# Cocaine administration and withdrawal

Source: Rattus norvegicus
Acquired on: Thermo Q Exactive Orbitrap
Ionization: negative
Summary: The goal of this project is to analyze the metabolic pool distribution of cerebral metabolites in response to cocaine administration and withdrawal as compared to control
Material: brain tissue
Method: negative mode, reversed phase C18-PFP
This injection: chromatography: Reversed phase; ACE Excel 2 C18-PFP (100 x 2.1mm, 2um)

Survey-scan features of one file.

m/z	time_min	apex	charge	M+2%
383.3	2.38	1.1e4	1	-
325.1	2.38	8.1e3	-	-
484.0	2.38	6.2e3	-	-
178.1	2.38	6.0e3	-	-
354.1	2.39	1.9e4	-	-
389.2	2.39	1.7e4	-	-
776.5	2.39	1.3e4	1	19
221.8	2.39	7.9e3	-	-
947.7	2.39	5.8e3	-	-
801.5	2.39	2.6e4	-	-
466.2	2.39	1.1e4	1	-
648.2	2.39	1.0e4	1	29
812.5	2.39	7.2e3	1	-
920.2	2.39	6.5e3	-	-
328.2	2.39	6.2e3	-	-
625.2	2.39	6.0e3	-	-
947.1	2.40	6.0e3	-	-
874.2	2.40	5.9e3	-	-
932.2	2.40	5.8e3	-	-
729.2	2.40	5.5e3	-	-
463.3	2.41	1.7e4	1	-
370.2	2.41	1.7e4	1	-
572.2	2.41	9.8e3	-	-
284.2	2.41	6.4e3	-	-
260.1	2.42	3.0e4	-	-
862.2	2.42	1.5e4	1	-
583.0	2.42	5.7e3	1	-
165.0	2.43	1.0e4	-	-
373.2	2.43	8.0e3	-	-
950.1	2.43	7.1e3	-	-
195.1	2.43	7.1e3	-	-
207.1	2.43	6.5e3	-	-
314.2	2.43	5.5e3	-	-
288.2	2.43	1.1e4	-	-
327.1	2.43	9.1e3	-	-
580.2	2.43	8.5e3	1	-
253.1	2.43	7.3e3	-	-
485.1	2.43	5.7e3	-	-
456.1	2.43	5.6e3	-	-
261.2	2.44	1.2e4	1	-
